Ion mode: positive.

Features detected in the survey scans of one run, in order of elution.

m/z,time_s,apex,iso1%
100.507,408,1.8e1,-
102.037,408,8.5e0,-
111.984,409,1.4e1,-
200.998,411,1.3e1,-
158.005,413,3.0e1,-
141.000,413,8.4e0,-
113.966,415,4.0e1,-
145.924,415,9.1e0,-
117.967,415,7.1e0,-
112.018,416,5.7e1,-
115.977,416,9.1e0,-
139.027,417,1.4e1,-
139.987,417,1.4e1,-
112.013,417,6.0e1,-
241.882,419,2.4e1,-
111.980,420,1.5e1,-
100.507,420,2.3e1,-
142.963,422,9.1e0,-
126.973,422,6.1e0,-
113.961,422,3.9e1,-
112.516,422,9.1e0,-
143.963,424,1.6e1,-
186.959,425,8.6e1,-
271.194,426,1.1e2,-
113.967,426,4.8e1,-
111.523,426,2.3e1,-
100.508,426,1.9e1,-
529.155,427,6.1e0,-
527.155,427,7.9e1,-
102.519,427,3.2e0,-
113.021,429,1.4e1,-
158.002,429,2.6e1,-
143.958,430,1.8e1,-
293.204,430,1.7e1,-
131.971,430,4.1e0,-
140.990,430,6.1e0,-
182.976,431,2.6e1,-
195.133,431,9.1e0,-
171.998,432,3.6e1,-
112.014,432,6.6e1,-
156.969,432,2.8e1,-
102.514,432,6.4e0,-
143.041,433,8.5e0,-
201.005,434,1.4e1,-
303.863,434,1.2e1,-
110.521,434,9.1e0,-
1461.682,434,9.0e0,-
113.966,434,3.7e1,-
143.956,434,1.6e1,-
128.955,435,5.0e1,-
130.006,435,1.3e1,-
110.018,436,4.3e1,-
182.981,436,2.7e1,-
112.019,438,5.8e1,-
101.046,438,1.1e1,-
145.927,439,1.5e1,-
128.951,440,3.4e1,-
111.520,440,2.8e1,-
102.028,440,1.0e1,-
159.969,440,2.9e1,-
102.012,440,1.1e1,-
101.506,440,5.4e0,-
141.960,441,5.9e1,-
139.042,441,6.1e0,-
100.015,442,4.3e0,-
139.987,443,1.2e1,-
110.020,443,4.4e1,-
149.944,444,1.3e1,-
184.983,445,4.5e1,-
241.889,445,1.9e1,-
111.980,445,1.4e1,-
432.113,445,9.1e0,-
101.077,445,9.1e0,-
144.984,445,6.1e0,-
139.019,446,1.7e1,-
119.059,446,8.1e0,-
112.511,446,9.1e0,-
186.961,447,1.0e2,-
147.977,447,5.1e0,-
111.517,449,1.5e1,-
131.969,449,8.1e0,-
114.967,449,1.1e1,-
169.965,449,1.0e1,-
113.967,450,4.8e1,-
176.958,450,4.1e0,-
102.007,450,9.1e0,-
110.529,451,9.1e0,-
147.121,451,2.8e1,-
238.080,451,1.4e1,-
112.959,451,8.1e0,-
323.085,452,6.5e1,-
130.014,453,1.6e1,-
165.986,453,1.0e1,-
186.963,454,9.1e1,-
102.035,455,1.0e1,-
184.985,455,3.9e1,-
111.982,455,1.3e1,-
843.199,455,8.1e0,-
130.968,456,1.1e2,-
241.876,456,2.0e1,-
143.973,456,1.1e1,-
159.971,457,2.7e1,-
113.968,458,5.3e1,-
115.965,458,1.5e1,-
112.513,459,8.8e0,-
310.105,461,5.2e1,-
157.994,461,2.3e1,-
101.075,461,5.3e0,-
485.245,462,8.7e1,-
139.019,463,2.1e1,-
327.107,463,7.8e0,-
113.966,464,4.4e1,-
100.510,465,2.1e1,-
258.915,465,1.0e1,-
186.962,466,9.6e1,-
115.976,466,1.4e1,-
113.020,466,1.2e1,-
100.014,466,7.1e0,-
154.996,467,2.4e1,-
172.988,467,1.9e1,-
154.968,467,8.6e0,-
102.009,467,6.1e0,-
253.943,468,6.1e0,-
126.963,469,5.1e0,-
112.018,469,7.3e1,-
151.975,470,3.0e0,-
128.955,470,5.9e1,-
111.515,470,1.2e1,-
253.903,470,5.1e0,-
184.998,471,3.2e1,-
111.975,471,1.5e1,-
301.880,471,4.1e0,-
165.045,471,4.1e0,-
113.968,472,4.5e1,-
169.980,473,2.2e1,-
112.014,473,5.3e1,-
110.020,474,5.5e1,-
201.017,475,2.3e1,-
102.085,475,5.1e0,-
112.518,475,1.6e1,-
144.977,475,9.1e0,-
157.999,476,2.5e1,-
187.959,476,1.1e1,-
275.865,476,8.1e0,-
109.025,476,6.1e0,-
169.969,478,1.8e1,-
115.978,478,7.1e0,-
102.093,478,5.1e0,-
112.020,478,8.2e1,-
172.979,478,2.4e1,-
156.967,478,2.4e1,-
129.996,479,8.1e0,-
113.018,480,1.5e1,-
184.975,481,2.9e1,-
141.964,482,6.6e1,-
111.515,482,1.5e1,-
111.523,483,3.0e1,-
149.960,483,2.0e1,-
143.957,484,1.8e1,-
236.938,486,1.6e1,-
139.024,486,1.3e1,-
557.166,487,3.7e1,-
112.519,487,1.5e1,-
149.027,487,1.6e1,-
147.970,487,1.1e1,-
102.087,487,7.1e0,-
128.959,488,3.9e1,-
204.973,488,5.1e0,-
172.003,489,3.1e1,-
158.002,490,3.4e1,-
154.988,490,2.6e1,-
169.977,490,1.7e1,-
159.961,490,1.7e1,-
100.511,491,2.4e1,-
110.523,491,9.9e0,-
165.988,491,9.1e0,-
286.880,491,5.1e0,-
102.039,491,1.1e1,-
124.964,492,5.1e0,-
275.890,493,8.1e0,-
111.979,494,1.7e1,-
229.187,494,6.1e0,-
241.893,495,2.5e1,-
153.971,495,8.3e0,-
100.506,497,1.7e1,-
115.962,498,9.4e0,-
100.006,499,6.7e0,-
211.159,499,4.1e0,-
139.953,499,4.1e0,-
159.968,500,3.4e1,-
176.966,500,8.2e0,-
102.086,500,5.4e0,-
101.507,501,5.1e0,-
156.969,502,2.0e1,-
112.529,502,1.0e1,-
130.968,502,9.9e1,-
102.090,502,6.1e0,-
111.523,503,2.6e1,-
181.131,504,1.2e1,-
128.956,505,4.3e1,-
